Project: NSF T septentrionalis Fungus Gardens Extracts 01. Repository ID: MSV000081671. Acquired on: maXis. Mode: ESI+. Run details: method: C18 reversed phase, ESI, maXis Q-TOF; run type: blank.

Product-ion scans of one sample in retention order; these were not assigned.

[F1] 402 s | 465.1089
225.0502 [28]; 227.0353 [8]; 248.0110 [9]; 281.0505 [53]; 282.0467 [12]; 298.0476 [13]; 299.0601 [100]; 299.2300 [11]; 300.0601 [18]; 327.9783 [5]; 343.2014 [9]; 348.9622 [7]; 355.0702 [9]; 359.0361 [26]; 359.0674 [9]; 403.1386 [7]; 406.4907 [12]; 427.3549 [12]

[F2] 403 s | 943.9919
368.9072 [8]; 498.4924 [10]; 507.4882 [10]; 508.0027 [9]; 536.6959 [8]; 539.1878 [7]; 599.0555 [10]; 602.6809 [8]; 613.6791 [7]; 688.0166 [15]; 708.5620 [8]; 732.2980 [10]; 848.3977 [8]; 881.0007 [9]; 889.4797 [11]; 909.0110 [10]; 914.4177 [9]; 943.9908 [100]

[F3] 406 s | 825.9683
339.3023 [8]; 364.9933 [11]; 371.1590 [8]; 379.0505 [9]; 410.7845 [8]; 437.0955 [8]; 446.8915 [8]; 526.8212 [9]; 582.1965 [7]; 585.7047 [8]; 589.4931 [7]; 684.8854 [8]; 702.9351 [8]; 735.4153 [7]; 752.2960 [8]; 822.0342 [12]; 822.0878 [7]; 825.9602 [100]

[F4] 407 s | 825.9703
265.0941 [10]; 269.0632 [7]; 307.8767 [7]; 319.0528 [9]; 524.9002 [7]; 595.2953 [6]; 690.0095 [6]; 693.9532 [10]; 706.4093 [8]; 736.7950 [7]; 739.3703 [6]; 741.0106 [6]; 757.3894 [6]; 764.2331 [6]; 785.4265 [8]; 822.0333 [13]; 823.0103 [9]; 825.9710 [100]

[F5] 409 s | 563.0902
227.0183 [12]; 229.9962 [8]; 246.9841 [9]; 286.0128 [12]; 321.0076 [9]; 356.2808 [14]; 361.0240 [7]; 363.0109 [10]; 382.7571 [7]; 382.9661 [9]; 406.8205 [7]; 417.0311 [8]; 432.0473 [15]; 434.1557 [7]; 442.8727 [12]; 545.0837 [13]; 561.3686 [8]; 563.0921 [100]

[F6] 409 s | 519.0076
225.0502 [83]; 233.1583 [72]; 269.8896 [72]; 279.8459 [99]; 289.1891 [87]; 310.9345 [79]; 321.9253 [96]; 348.9808 [100]; 385.9768 [71]; 404.1906 [70]; 424.9695 [82]; 428.7910 [72]; 442.4901 [67]; 459.2112 [68]; 471.9799 [63]; 488.4781 [90]; 489.4976 [73]; 507.4838 [68]

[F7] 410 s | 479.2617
227.0411 [6]; 259.0675 [12]; 269.1500 [7]; 273.0369 [7]; 285.0500 [8]; 303.8751 [4]; 316.8188 [7]; 353.7638 [7]; 355.1240 [10]; 371.7984 [9]; 376.3008 [8]; 392.9371 [4]; 407.0435 [6]; 424.8883 [10]; 479.2601 [100]

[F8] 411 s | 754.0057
363.1295 [12]; 369.0515 [10]; 408.0994 [11]; 426.0913 [8]; 444.9648 [9]; 445.1506 [10]; 468.2975 [12]; 572.0421 [10]; 576.3782 [10]; 579.9343 [8]; 638.3755 [10]; 707.9378 [11]; 709.0056 [11]; 711.9531 [100]; 712.9729 [14]; 713.9549 [48]; 714.9669 [10]; 737.4592 [11]

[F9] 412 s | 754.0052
380.8470 [7]; 432.8444 [6]; 453.8975 [6]; 462.7432 [12]; 491.8107 [10]; 493.1249 [7]; 561.9229 [7]; 577.5215 [8]; 600.1307 [6]; 609.6524 [9]; 640.8986 [8]; 699.2018 [6]; 711.9594 [100]; 712.9645 [12]; 713.9553 [34]; 714.9710 [11]; 751.0500 [7]; 751.4705 [7]

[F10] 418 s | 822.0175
294.8250 [11]; 295.0437 [10]; 301.1543 [14]; 335.8271 [10]; 423.3445 [14]; 465.0135 [13]; 465.9613 [17]; 550.8870 [13]; 557.9628 [12]; 575.1044 [9]; 585.1096 [9]; 587.9193 [15]; 644.9844 [13]; 698.0249 [14]; 698.9329 [9]; 726.3536 [9]; 734.0382 [17]; 822.0214 [100]

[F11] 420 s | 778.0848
286.8146 [11]; 307.9863 [8]; 359.0600 [9]; 360.9826 [8]; 484.7577 [12]; 500.7317 [9]; 502.8284 [13]; 552.1392 [8]; 554.6143 [8]; 584.9774 [8]; 606.6997 [10]; 608.3999 [12]; 645.0907 [9]; 676.0032 [9]; 691.1258 [10]; 693.9969 [100]; 695.0013 [35]; 701.9882 [10]

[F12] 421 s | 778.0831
242.8824 [13]; 250.1492 [9]; 314.2801 [8]; 325.1887 [14]; 331.9792 [7]; 348.0590 [8]; 435.1214 [6]; 481.2651 [8]; 499.9122 [8]; 558.0543 [7]; 566.9313 [11]; 585.0192 [11]; 628.8550 [8]; 662.1074 [13]; 669.0181 [7]; 693.9933 [100]; 694.9879 [10]; 736.0313 [7]

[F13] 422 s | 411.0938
209.0290 [14]; 211.0334 [11]; 223.0682 [17]; 224.0620 [11]; 225.0560 [44]; 226.0457 [31]; 227.0423 [97]; 228.0396 [27]; 228.0635 [17]; 229.0204 [24]; 231.0241 [17]; 282.0536 [19]; 290.1103 [10]; 299.0659 [11]; 300.0691 [14]; 301.0604 [31]; 302.0572 [25]; 411.0930 [100]

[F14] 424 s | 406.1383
207.0339 [14]; 208.0328 [4]; 209.0304 [5]; 223.0624 [46]; 224.0664 [13]; 225.0433 [100]; 226.0438 [25]; 227.0246 [14]; 228.0278 [3]; 229.0071 [3]; 268.9962 [3]; 281.0506 [13]; 282.0545 [7]; 283.0316 [5]; 299.0608 [43]; 300.0598 [9]; 301.0656 [5]; 302.0544 [3]

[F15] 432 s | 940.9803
240.0838 [43]; 281.1209 [100]; 349.0086 [72]; 446.9996 [55]; 480.4890 [70]; 513.9979 [58]; 526.7471 [46]; 553.0554 [62]; 566.9467 [48]; 568.0851 [61]; 589.0718 [58]; 596.0806 [60]; 609.6906 [43]; 693.9050 [50]; 756.5783 [48]; 756.7838 [49]; 903.0450 [64]; 940.9827 [51]

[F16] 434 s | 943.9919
344.8010 [10]; 407.7892 [13]; 448.8829 [14]; 453.7475 [8]; 480.4819 [17]; 492.7742 [12]; 524.8644 [15]; 528.4280 [17]; 600.9906 [9]; 604.6147 [8]; 626.6375 [9]; 626.6840 [14]; 696.8709 [10]; 811.0618 [9]; 821.0287 [12]; 879.1281 [10]; 905.4947 [11]; 943.9861 [100]

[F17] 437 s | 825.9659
274.9768 [11]; 330.8915 [5]; 458.9974 [5]; 466.2469 [7]; 517.1816 [6]; 533.8647 [7]; 575.5184 [11]; 611.7948 [11]; 623.9337 [8]; 668.2739 [6]; 693.9467 [6]; 735.0219 [5]; 739.0204 [7]; 822.0078 [15]; 822.0829 [8]; 823.5589 [5]; 823.9873 [12]; 825.9683 [100]

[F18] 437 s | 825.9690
349.1705 [4]; 402.6657 [5]; 407.1597 [3]; 548.2772 [3]; 584.9349 [3]; 680.9661 [4]; 744.0093 [3]; 748.1129 [5]; 754.8959 [4]; 760.0295 [3]; 792.4222 [3]; 820.0812 [4]; 821.8612 [3]; 822.0213 [5]; 823.0093 [5]; 823.0784 [3]; 824.0053 [6]; 825.9652 [100]

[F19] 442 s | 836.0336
305.2475 [11]; 341.0396 [13]; 357.1137 [24]; 379.2149 [10]; 434.3311 [9]; 473.2878 [10]; 516.4243 [9]; 568.7205 [10]; 599.5211 [13]; 625.9039 [11]; 634.1575 [9]; 635.4423 [9]; 675.9951 [14]; 684.9807 [10]; 727.2719 [14]; 807.9989 [100]; 809.0117 [13]; 836.0335 [83]

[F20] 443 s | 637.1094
184.0891 [5]; 233.0755 [6]; 254.8290 [7]; 308.7635 [5]; 312.9591 [7]; 315.0557 [5]; 357.0716 [5]; 363.8480 [5]; 382.9208 [7]; 418.9636 [8]; 420.9201 [5]; 427.3196 [5]; 498.0629 [6]; 519.0000 [5]; 531.2505 [4]; 547.0702 [5]; 623.7005 [7]; 637.1087 [100]

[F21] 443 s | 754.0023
225.0104 [10]; 251.1629 [9]; 310.8541 [10]; 343.9497 [14]; 367.2061 [9]; 372.9353 [11]; 413.2544 [15]; 419.1059 [11]; 472.2218 [14]; 476.8918 [13]; 501.2566 [11]; 612.6564 [9]; 637.1080 [19]; 661.0947 [11]; 711.9592 [100]; 712.9511 [22]; 713.9555 [29]; 714.9469 [14]

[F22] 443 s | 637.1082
249.1320 [11]; 256.0871 [9]; 286.0239 [13]; 305.0001 [12]; 308.7820 [10]; 330.9780 [8]; 335.0583 [9]; 339.1616 [11]; 364.8560 [9]; 365.1199 [12]; 409.8446 [9]; 412.7634 [11]; 426.6955 [12]; 432.8709 [11]; 473.0717 [11]; 554.9169 [11]; 635.3744 [11]; 637.1076 [100]

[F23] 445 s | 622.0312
203.0752 [9]; 211.8901 [13]; 339.2177 [8]; 381.0596 [10]; 413.9720 [8]; 417.0847 [8]; 447.6934 [13]; 448.9482 [11]; 465.1219 [13]; 468.9394 [9]; 477.9925 [15]; 484.9099 [15]; 540.0045 [16]; 558.0245 [17]; 559.0233 [7]; 567.3109 [9]; 588.1876 [11]; 622.0285 [100]

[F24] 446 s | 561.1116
207.0040 [7]; 224.0670 [7]; 225.0403 [7]; 225.0818 [9]; 234.9848 [7]; 253.0456 [5]; 282.0546 [12]; 299.0682 [5]; 315.1861 [6]; 357.0594 [7]; 364.7476 [4]; 382.7535 [8]; 458.7779 [5]; 499.3122 [10]; 504.8905 [7]; 507.1487 [11]; 561.1087 [100]

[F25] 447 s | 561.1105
225.0552 [7]; 226.0699 [9]; 235.0133 [9]; 253.0322 [10]; 285.0592 [7]; 286.9718 [7]; 299.0650 [9]; 301.0598 [10]; 302.0675 [12]; 304.0725 [6]; 329.2527 [7]; 359.0647 [8]; 359.1611 [10]; 377.3151 [9]; 396.7736 [9]; 430.1645 [8]; 523.0220 [7]; 561.1093 [100]

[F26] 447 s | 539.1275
184.1033 [15]; 207.0294 [13]; 225.0477 [73]; 239.0915 [14]; 281.0519 [24]; 282.0431 [14]; 282.2796 [19]; 283.0253 [20]; 285.0091 [30]; 299.0606 [100]; 300.0665 [23]; 301.0591 [34]; 355.0689 [31]; 356.0637 [26]; 356.0929 [20]; 376.2196 [20]; 400.8108 [14]; 469.0035 [13]

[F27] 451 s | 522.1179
181.0762 [11]; 207.0289 [28]; 223.0664 [16]; 225.0461 [45]; 227.0269 [13]; 231.1617 [10]; 281.0492 [23]; 282.0507 [17]; 283.0421 [11]; 287.9838 [10]; 299.0628 [100]; 300.0591 [19]; 300.9581 [11]; 301.1642 [15]; 344.9747 [15]; 420.9842 [9]; 431.9238 [10]; 432.4785 [15]

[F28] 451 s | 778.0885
208.9234 [14]; 244.0335 [11]; 248.9159 [15]; 299.2554 [9]; 342.9073 [14]; 402.0031 [11]; 466.8839 [12]; 523.4737 [16]; 530.9332 [13]; 547.0300 [15]; 580.0827 [11]; 591.5266 [14]; 664.9667 [14]; 672.5035 [10]; 693.1568 [15]; 693.9927 [100]; 695.0007 [11]; 756.2760 [12]

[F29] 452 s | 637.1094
211.1837 [3]; 225.0583 [3]; 284.0308 [3]; 287.0239 [3]; 290.1123 [3]; 299.0602 [4]; 304.0258 [3]; 308.7634 [5]; 344.0168 [3]; 361.0365 [3]; 385.2359 [3]; 399.1640 [3]; 402.2203 [3]; 417.0408 [6]; 503.9744 [4]; 553.1152 [3]; 619.1213 [3]; 637.1089 [100]

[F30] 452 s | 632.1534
217.0780 [14]; 223.0640 [59]; 248.9933 [15]; 263.1599 [13]; 285.0078 [30]; 301.0670 [24]; 303.0137 [26]; 341.0164 [37]; 344.9729 [16]; 355.0699 [34]; 356.0747 [29]; 357.0509 [19]; 359.0287 [100]; 360.0350 [39]; 361.0266 [13]; 373.0744 [19]; 407.9120 [15]; 415.0390 [28]
